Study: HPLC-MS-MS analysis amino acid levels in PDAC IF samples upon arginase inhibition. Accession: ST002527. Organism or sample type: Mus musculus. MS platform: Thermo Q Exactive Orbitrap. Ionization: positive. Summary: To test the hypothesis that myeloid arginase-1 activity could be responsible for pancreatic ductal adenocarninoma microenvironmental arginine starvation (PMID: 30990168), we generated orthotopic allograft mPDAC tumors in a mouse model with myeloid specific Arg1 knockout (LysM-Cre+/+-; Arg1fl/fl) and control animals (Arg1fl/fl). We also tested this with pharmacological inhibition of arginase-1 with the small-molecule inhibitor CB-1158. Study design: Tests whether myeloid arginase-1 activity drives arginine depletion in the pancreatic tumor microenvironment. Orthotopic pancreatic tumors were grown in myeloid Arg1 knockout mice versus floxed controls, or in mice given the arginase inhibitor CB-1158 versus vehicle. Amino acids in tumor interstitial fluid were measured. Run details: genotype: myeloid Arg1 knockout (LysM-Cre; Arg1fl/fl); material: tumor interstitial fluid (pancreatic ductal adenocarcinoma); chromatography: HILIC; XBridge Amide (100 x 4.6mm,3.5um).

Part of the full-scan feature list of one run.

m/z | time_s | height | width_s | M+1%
143.0811 | 418 | 6.8e4 | 17 | -
218.0818 | 418 | 5.2e4 | 7 | -
244.1539 | 419 | 4.9e5 | 10 | 12
358.2063 | 419 | 1.6e5 | 7 | -
181.0525 | 419 | 5.8e4 | 6 | -
350.1797 | 419 | 5.3e4 | 7 | -
173.1646 | 419 | 4.1e4 | 10 | -
283.0740 | 420 | 6.6e4 | 10 | -
116.1068 | 422 | 4.8e5 | 9 | 5
254.1245 | 422 | 1.2e5 | 15 | -
411.1169 | 422 | 1.0e5 | 9 | -
141.1132 | 422 | 6.5e4 | 9 | -
155.1177 | 422 | 6.4e4 | 11 | -
225.1955 | 422 | 4.9e4 | 7 | -
253.1170 | 422 | 3.7e4 | 15 | -
112.0504 | 423 | 4.2e5 | 16 | 4
196.0635 | 423 | 3.7e5 | 9 | 7
228.0976 | 423 | 1.9e5 | 18 | -
271.0742 | 423 | 1.1e5 | 15 | -
138.0217 | 423 | 6.5e4 | 11 | -
338.0493 | 426 | 3.2e5 | 12 | -
177.0433 | 426 | 2.0e5 | 11 | -
232.1444 | 426 | 1.9e5 | 9 | -
179.0402 | 426 | 1.8e5 | 12 | -
336.0523 | 426 | 1.6e5 | 12 | -
314.1800 | 426 | 8.9e4 | 11 | -
128.0704 | 428 | 8.4e5 | 11 | 8
173.0806 | 428 | 4.2e5 | 9 | 11
340.0463 | 428 | 2.1e5 | 12 | -
285.0463 | 428 | 8.5e4 | 12 | -
342.0433 | 428 | 7.1e4 | 11 | -
283.0494 | 428 | 6.5e4 | 11 | -
162.1121 | 428 | 6.4e4 | 9 | -
140.1069 | 428 | 6.3e4 | 9 | -
181.0373 | 428 | 6.3e4 | 11 | -
287.0435 | 428 | 5.9e4 | 9 | -
85.0284 | 428 | 5.7e4 | 8 | -
102.1276 | 428 | 5.5e4 | 11 | -
264.1256 | 428 | 3.8e4 | 9 | -
191.0481 | 430 | 7.2e5 | 7 | -
192.1260 | 430 | 6.1e5 | 11 | -
130.0498 | 430 | 5.1e5 | 13 | -
144.0653 | 430 | 3.6e5 | 20 | -
232.1659 | 430 | 3.0e5 | 11 | -
174.1122 | 430 | 2.8e5 | 7 | -
158.0809 | 430 | 2.4e5 | 13 | -
173.0918 | 430 | 1.9e5 | 16 | -
134.0842 | 430 | 1.7e5 | 9 | -
204.0864 | 430 | 1.2e5 | 15 | -
232.1382 | 430 | 1.1e5 | 8 | -
148.0601 | 430 | 1.0e5 | 20 | -
310.1308 | 430 | 1.0e5 | 8 | -
171.0510 | 430 | 9.0e4 | 5 | -
120.0686 | 430 | 6.4e4 | 12 | -
161.0918 | 430 | 5.3e4 | 24 | -
168.0652 | 430 | 4.8e4 | 22 | -
153.0656 | 430 | 4.7e4 | 11 | -
391.0527 | 430 | 3.4e4 | 9 | -
88.0214 | 431 | 8.1e5 | 6 | -
175.0534 | 431 | 4.2e5 | 6 | -
113.1072 | 431 | 3.4e5 | 25 | -
270.1541 | 431 | 2.9e5 | 7 | -
172.0965 | 431 | 2.4e5 | 7 | -
106.0861 | 431 | 2.0e5 | 13 | -
156.1016 | 431 | 1.8e5 | 7 | -
135.0262 | 431 | 1.2e5 | 6 | -
201.1116 | 431 | 1.1e5 | 20 | -
364.1957 | 431 | 8.0e4 | 15 | -
127.0500 | 431 | 7.8e4 | 29 | -
219.1223 | 431 | 7.5e4 | 27 | -
141.0655 | 431 | 7.5e4 | 16 | -
372.2484 | 431 | 6.3e4 | 10 | -
188.0914 | 431 | 5.6e4 | 7 | -
174.0759 | 431 | 5.5e4 | 6 | -
186.0756 | 431 | 5.2e4 | 10 | -
299.2571 | 431 | 4.4e4 | 12 | -
133.0717 | 431 | 4.3e4 | 12 | -
270.0848 | 432 | 7.6e5 | 7 | -
178.0720 | 432 | 4.1e5 | 6 | -
123.1167 | 432 | 2.6e5 | 8 | -
159.0762 | 432 | 1.8e5 | 13 | -
119.0351 | 432 | 1.6e5 | 6 | -
67.2708 | 432 | 1.5e5 | 7 | -
314.1448 | 432 | 1.4e5 | 8 | -
110.0347 | 432 | 1.4e5 | 6 | -
256.1174 | 432 | 1.2e5 | 9 | -
253.1276 | 432 | 1.1e5 | 7 | -
346.2217 | 432 | 1.0e5 | 8 | -
130.0612 | 432 | 1.0e5 | 4 | -
285.0823 | 432 | 9.5e4 | 10 | -
135.0664 | 432 | 9.4e4 | 13 | -
127.0724 | 432 | 8.5e4 | 12 | -
126.0661 | 432 | 8.4e4 | 6 | -
129.0657 | 432 | 8.3e4 | 37 | -
112.0755 | 432 | 7.6e4 | 23 | -
168.1380 | 432 | 6.9e4 | 10 | -
147.0761 | 432 | 6.4e4 | 13 | -
149.0708 | 432 | 4.9e4 | 10 | -
157.0970 | 432 | 4.8e4 | 12 | -
190.1435 | 434 | 7.9e5 | 8 | 11
434.1661 | 434 | 7.4e5 | 5 | -
332.0955 | 434 | 3.4e5 | 7 | -
390.1611 | 434 | 2.7e5 | 5 | -
111.0915 | 434 | 2.1e5 | 31 | -
186.1618 | 434 | 2.0e5 | 13 | -
222.0967 | 434 | 1.6e5 | 15 | -
385.3164 | 434 | 1.6e5 | 5 | -
346.3304 | 434 | 1.3e5 | 24 | -
275.1096 | 434 | 1.2e5 | 7 | -
402.2112 | 434 | 1.1e5 | 5 | -
288.1799 | 434 | 9.9e4 | 10 | -
244.1652 | 434 | 9.5e4 | 5 | -
177.1017 | 434 | 8.1e4 | 14 | -
120.9660 | 434 | 5.9e4 | 6 | -
337.1416 | 434 | 5.9e4 | 18 | -
76.7595 | 434 | 4.9e4 | 7 | -
182.1537 | 434 | 4.9e4 | 7 | -
264.1803 | 434 | 4.7e4 | 10 | -
184.0966 | 434 | 4.5e4 | 11 | -
153.0899 | 435 | 9.1e5 | 15 | -
128.1069 | 435 | 7.4e5 | 10 | -
217.1396 | 435 | 5.8e5 | 10 | -
130.0650 | 435 | 5.7e5 | 13 | -
278.1705 | 435 | 4.0e5 | 9 | -
218.1860 | 435 | 4.0e5 | 6 | -
217.1542 | 435 | 3.9e5 | 7 | -
159.0914 | 435 | 3.6e5 | 10 | -
144.0805 | 435 | 3.5e5 | 10 | -
207.1122 | 435 | 3.1e5 | 10 | -
155.0870 | 435 | 3.0e5 | 14 | -
243.2174 | 435 | 2.7e5 | 7 | -
246.2058 | 435 | 2.4e5 | 21 | -
206.0942 | 435 | 2.2e5 | 10 | -
365.0015 | 435 | 2.2e5 | 7 | -
400.1815 | 435 | 2.0e5 | 9 | -
262.2009 | 435 | 2.0e5 | 11 | -
231.0837 | 435 | 1.7e5 | 10 | -
159.0275 | 435 | 1.3e5 | 8 | -
326.1448 | 435 | 1.2e5 | 7 | -
366.9987 | 435 | 1.2e5 | 7 | -
407.1989 | 435 | 1.1e5 | 6 | -
380.9753 | 435 | 9.2e4 | 7 | -
371.3004 | 435 | 9.1e4 | 8 | -
349.0277 | 435 | 8.6e4 | 10 | -
432.7302 | 435 | 8.5e4 | 10 | -
198.0953 | 435 | 7.5e4 | 7 | -
338.9668 | 435 | 7.2e4 | 9 | -
182.0810 | 435 | 4.5e4 | 10 | -
146.0598 | 437 | 4.0e5 | 10 | -
178.1174 | 437 | 3.9e5 | 10 | -
118.0649 | 437 | 3.8e5 | 11 | -
140.0791 | 437 | 2.9e5 | 10 | -
167.0833 | 437 | 2.8e5 | 7 | -
174.1066 | 437 | 2.7e5 | 9 | -
158.0896 | 437 | 2.5e5 | 9 | -
132.0811 | 437 | 2.3e5 | 13 | -
149.0594 | 437 | 2.1e5 | 11 | -
199.1161 | 437 | 2.0e5 | 10 | -
249.0606 | 437 | 2.0e5 | 9 | -
190.0860 | 437 | 1.8e5 | 9 | -
114.0724 | 437 | 1.3e5 | 10 | -
226.1280 | 437 | 1.3e5 | 10 | -
103.0541 | 437 | 1.3e5 | 9 | -
281.0085 | 437 | 1.2e5 | 6 | -
231.1335 | 437 | 1.2e5 | 7 | -
170.0599 | 437 | 1.1e5 | 7 | -
133.1171 | 437 | 9.3e4 | 6 | -
454.7443 | 437 | 5.0e4 | 7 | -
99.0551 | 437 | 4.0e4 | 13 | -
169.0842 | 438 | 6.0e5 | 10 | -
111.0809 | 438 | 5.0e5 | 10 | -
229.1543 | 438 | 4.5e5 | 14 | 11
152.1072 | 438 | 3.2e5 | 10 | -
209.1016 | 438 | 2.3e5 | 10 | -
265.0347 | 438 | 2.0e5 | 10 | -
236.0507 | 438 | 1.9e5 | 10 | -
131.0492 | 438 | 1.9e5 | 10 | -
84.0807 | 438 | 1.9e5 | 15 | -
226.0237 | 438 | 1.6e5 | 10 | -
177.1195 | 438 | 1.4e5 | 7 | -
287.1247 | 438 | 1.1e5 | 13 | -
252.0247 | 438 | 1.0e5 | 6 | -
322.9927 | 438 | 8.2e4 | 7 | -
213.1230 | 438 | 7.4e4 | 21 | -
307.0195 | 438 | 6.4e4 | 7 | -
172.8515 | 438 | 5.1e4 | 15 | -
242.0994 | 440 | 7.6e5 | 10 | -
139.1126 | 440 | 7.6e5 | 9 | -
258.0734 | 440 | 7.0e5 | 7 | -
418.2043 | 440 | 5.2e5 | 9 | -
140.1250 | 440 | 4.6e5 | 10 | -
243.0526 | 440 | 4.1e5 | 11 | -
139.1260 | 440 | 3.9e5 | 20 | -
408.1774 | 440 | 3.7e5 | 6 | 17
190.9960 | 440 | 2.8e5 | 7 | -
139.1102 | 440 | 2.4e5 | 20 | -
100.0755 | 440 | 1.8e5 | 27 | -
447.1879 | 440 | 1.6e5 | 6 | -
188.1277 | 440 | 1.6e5 | 20 | -
136.0757 | 440 | 1.3e5 | 9 | -
139.1750 | 440 | 1.3e5 | 17 | -
210.0497 | 440 | 1.3e5 | 9 | -
202.1545 | 440 | 1.1e5 | 11 | -
175.0225 | 440 | 1.0e5 | 9 | -
170.8540 | 440 | 1.0e5 | 27 | -
247.0573 | 440 | 9.4e4 | 9 | -
121.9742 | 440 | 9.2e4 | 28 | -
243.1336 | 440 | 6.4e4 | 11 | -
75.0552 | 440 | 5.6e4 | 11 | -
91.0581 | 440 | 4.3e4 | 19 | -
83.0576 | 440 | 4.0e4 | 20 | -
112.8955 | 441 | 9.7e5 | 13 | -
139.1233 | 441 | 7.9e5 | 20 | -
133.0990 | 441 | 6.2e5 | 16 | -
141.1230 | 441 | 5.6e5 | 18 | -
217.0968 | 441 | 4.9e5 | 11 | -
98.9186 | 441 | 3.1e5 | 32 | -
131.3968 | 441 | 2.6e5 | 13 | -
192.0652 | 441 | 2.5e5 | 9 | -
132.8125 | 441 | 2.5e5 | 16 | -
175.0013 | 441 | 2.2e5 | 23 | -
259.1646 | 441 | 1.9e5 | 10 | -
317.2177 | 441 | 1.8e5 | 9 | -
223.0339 | 441 | 1.8e5 | 7 | -
139.1368 | 441 | 1.7e5 | 9 | -
332.1460 | 441 | 1.5e5 | 7 | -
202.1072 | 441 | 1.1e5 | 14 | -
259.1048 | 441 | 9.3e4 | 6 | -
194.1283 | 441 | 8.6e4 | 8 | -
198.1731 | 441 | 6.7e4 | 9 | -
174.0760 | 441 | 6.1e4 | 7 | -
189.1018 | 441 | 5.6e4 | 20 | -
274.0511 | 441 | 5.2e4 | 10 | -
229.2233 | 441 | 4.8e4 | 23 | -
60.7737 | 441 | 4.7e4 | 10 | -
117.0841 | 441 | 4.5e4 | 24 | -
180.1452 | 442 | 8.6e5 | 17 | -
301.1516 | 442 | 6.9e5 | 13 | -
201.0519 | 442 | 6.7e5 | 8 | -
80.9478 | 442 | 4.4e5 | 32 | -
217.1180 | 442 | 3.3e5 | 8 | -
485.1901 | 442 | 2.6e5 | 10 | -
339.1323 | 442 | 2.6e5 | 14 | -
275.1707 | 442 | 2.2e5 | 10 | -
139.0998 | 442 | 2.2e5 | 8 | -
360.9947 | 442 | 1.1e5 | 14 | -
260.9898 | 442 | 1.1e5 | 7 | -
176.0291 | 442 | 1.1e5 | 11 | -
279.1333 | 442 | 9.9e4 | 13 | -
220.1077 | 442 | 9.2e4 | 11 | -
260.1252 | 442 | 7.5e4 | 11 | -
410.7177 | 442 | 7.3e4 | 10 | -
94.0619 | 442 | 6.8e4 | 28 | -
230.0058 | 442 | 6.8e4 | 11 | -
305.1620 | 442 | 6.3e4 | 11 | -
98.9840 | 442 | 5.1e4 | 7 | -
146.1173 | 444 | 7.8e5 | 10 | -
91.1067 | 444 | 2.4e5 | 20 | -
132.1159 | 444 | 1.3e5 | 11 | -
322.1059 | 444 | 1.0e5 | 8 | -
200.1642 | 444 | 1.0e5 | 34 | -
85.0275 | 444 | 1.0e5 | 8 | -
376.9686 | 444 | 9.7e4 | 14 | -
114.0548 | 444 | 8.1e4 | 36 | -
128.1183 | 444 | 8.0e4 | 14 | -
101.1072 | 444 | 7.4e4 | 13 | -
375.0972 | 444 | 7.1e4 | 16 | -
239.0999 | 444 | 7.1e4 | 5 | -
75.0563 | 444 | 6.9e4 | 45 | -
142.1223 | 444 | 6.6e4 | 35 | -
85.0759 | 444 | 6.0e4 | 69 | -
246.7836 | 444 | 6.0e4 | 7 | -
230.8096 | 444 | 4.9e4 | 10 | -
150.9765 | 445 | 9.6e5 | 25 | -
230.1382 | 445 | 7.1e5 | 10 | 16
319.0101 | 445 | 5.8e5 | 17 | 7
185.1281 | 445 | 3.6e5 | 14 | -
88.0756 | 445 | 3.0e5 | 164 | -
190.1071 | 445 | 1.6e5 | 11 | -
187.0363 | 445 | 1.5e5 | 13 | -
102.0912 | 445 | 1.0e5 | 17 | -
182.1020 | 445 | 1.0e5 | 10 | -
180.1014 | 445 | 9.2e4 | 14 | -
132.0871 | 445 | 7.8e4 | 16 | -
175.0714 | 445 | 6.6e4 | 5 | -
313.1433 | 445 | 4.7e4 | 10 | -
84.0443 | 445 | 4.5e4 | 17 | -
487.1769 | 446 | 6.4e5 | 7 | -
273.0477 | 446 | 5.2e5 | 11 | -
235.2727 | 446 | 4.6e5 | 27 | 19
341.2902 | 446 | 3.0e5 | 11 | 20
219.1359 | 446 | 2.5e5 | 7 | -
194.1647 | 446 | 2.1e5 | 14 | -
248.1694 | 446 | 1.9e5 | 24 | -
255.0904 | 446 | 1.7e5 | 10 | -
240.1203 | 446 | 1.6e5 | 10 | -
228.1955 | 446 | 1.5e5 | 18 | -
243.1116 | 446 | 1.4e5 | 14 | -
159.0647 | 446 | 1.3e5 | 6 | -
331.9878 | 446 | 1.3e5 | 14 | 74
192.1224 | 446 | 1.2e5 | 9 | -
345.0206 | 446 | 9.5e4 | 10 | -
470.3687 | 446 | 8.9e4 | 8 | -
198.0524 | 446 | 6.8e4 | 17 | -
228.8126 | 446 | 6.3e4 | 14 | -
284.2324 | 446 | 5.8e4 | 10 | -
256.1750 | 446 | 5.8e4 | 15 | -
118.1224 | 448 | 9.6e5 | 10 | -
160.0967 | 448 | 3.6e5 | 10 | -
342.2743 | 448 | 3.5e5 | 10 | -
124.0869 | 448 | 3.2e5 | 30 | -
228.2197 | 448 | 3.2e5 | 27 | -
187.0572 | 448 | 3.1e5 | 7 | -
307.1215 | 448 | 2.9e5 | 14 | 23
132.1209 | 448 | 2.4e5 | 14 | -
256.0940 | 448 | 2.3e5 | 11 | -
139.8873 | 448 | 1.8e5 | 10 | -
89.1072 | 448 | 1.8e5 | 18 | -
203.0316 | 448 | 1.7e5 | 7 | -
198.1960 | 448 | 1.6e5 | 27 | -
318.1902 | 448 | 1.5e5 | 17 | -
132.0655 | 448 | 1.2e5 | 45 | -
131.0814 | 448 | 1.1e5 | 13 | -
159.1618 | 448 | 8.5e4 | 20 | -
184.1806 | 448 | 8.2e4 | 20 | -
116.8908 | 448 | 6.6e4 | 28 | -
174.1486 | 448 | 6.6e4 | 8 | -
342.2378 | 448 | 6.4e4 | 10 | -
325.0179 | 448 | 6.2e4 | 15 | -
244.7864 | 448 | 5.8e4 | 8 | -
267.0852 | 448 | 4.4e4 | 13 | -
276.1799 | 449 | 5.2e5 | 9 | 18
148.0965 | 449 | 4.7e5 | 10 | -
148.0424 | 449 | 4.1e5 | 13 | -
141.1383 | 449 | 3.4e5 | 24 | -
84.0807 | 449 | 2.7e5 | 13 | -
274.1647 | 449 | 1.9e5 | 9 | -
324.0584 | 449 | 1.9e5 | 10 | -
400.3271 | 449 | 1.2e5 | 10 | -
210.2666 | 449 | 9.4e4 | 15 | -
74.0865 | 449 | 9.2e4 | 10 | -
69.0698 | 449 | 8.6e4 | 11 | -
211.2730 | 451 | 6.6e5 | 15 | 11
138.1217 | 451 | 5.6e5 | 11 | -
127.1229 | 451 | 4.2e5 | 28 | -
222.2665 | 451 | 3.4e5 | 23 | -
137.1122 | 451 | 2.7e5 | 17 | -
216.2199 | 451 | 1.7e5 | 23 | -
221.0917 | 451 | 1.6e5 | 11 | -
227.2331 | 451 | 1.4e5 | 21 | -
204.2200 | 451 | 9.1e4 | 28 | -
366.9693 | 451 | 8.3e4 | 7 | -
236.1309 | 451 | 6.1e4 | 7 | -
110.0599 | 451 | 4.9e4 | 7 | -
199.0566 | 452 | 9.2e5 | 10 | -
183.0827 | 452 | 8.6e5 | 9 | -
192.0393 | 452 | 7.9e5 | 9 | 7
129.1385 | 452 | 7.1e5 | 21 | -
176.0655 | 452 | 6.7e5 | 11 | -
190.1546 | 452 | 2.6e5 | 10 | -
208.0133 | 452 | 2.5e5 | 8 | -
260.0527 | 452 | 2.5e5 | 10 | -
214.9477 | 452 | 1.8e5 | 7 | -
91.1131 | 452 | 1.6e5 | 24 | -
112.1119 | 452 | 1.4e5 | 24 | -
227.2133 | 452 | 1.2e5 | 10 | -
256.2491 | 452 | 1.2e5 | 21 | -
131.3984 | 452 | 1.1e5 | 13 | -
239.2224 | 452 | 7.5e4 | 15 | -
168.9487 | 452 | 7.1e4 | 23 | -
123.9405 | 452 | 5.7e4 | 14 | -
340.9919 | 452 | 5.6e4 | 14 | -
210.1963 | 452 | 4.9e4 | 9 | -
215.0305 | 454 | 3.0e5 | 10 | -
234.2665 | 454 | 8.3e4 | 18 | -
88.1120 | 454 | 5.7e4 | 20 | -
143.1542 | 454 | 5.5e4 | 13 | -
99.0916 | 454 | 4.7e4 | 14 | -
166.9505 | 455 | 5.1e5 | 27 | -
114.8925 | 455 | 3.5e5 | 34 | -
181.0282 | 455 | 2.9e5 | 30 | -
219.0972 | 455 | 2.8e5 | 8 | -
146.0185 | 455 | 2.5e5 | 21 | -
192.1016 | 455 | 2.4e5 | 8 | -
138.1052 | 455 | 1.4e5 | 8 | -
249.2046 | 455 | 8.7e4 | 23 | -
230.9216 | 455 | 8.1e4 | 7 | -
108.0806 | 455 | 7.6e4 | 15 | -
90.9765 | 455 | 7.4e4 | 7 | -
210.0428 | 455 | 6.7e4 | 5 | -
62.9819 | 455 | 5.8e4 | 15 | -
404.2054 | 455 | 4.5e4 | 10 | -
322.0540 | 456 | 8.2e5 | 10 | 12
306.0801 | 456 | 3.8e5 | 10 | -
156.0644 | 456 | 3.6e5 | 8 | -
176.1301 | 456 | 2.9e5 | 7 | -
216.1702 | 456 | 2.8e5 | 10 | -
186.9951 | 456 | 2.6e5 | 18 | -
150.0635 | 456 | 2.3e5 | 8 | -
118.1288 | 456 | 2.3e5 | 13 | -
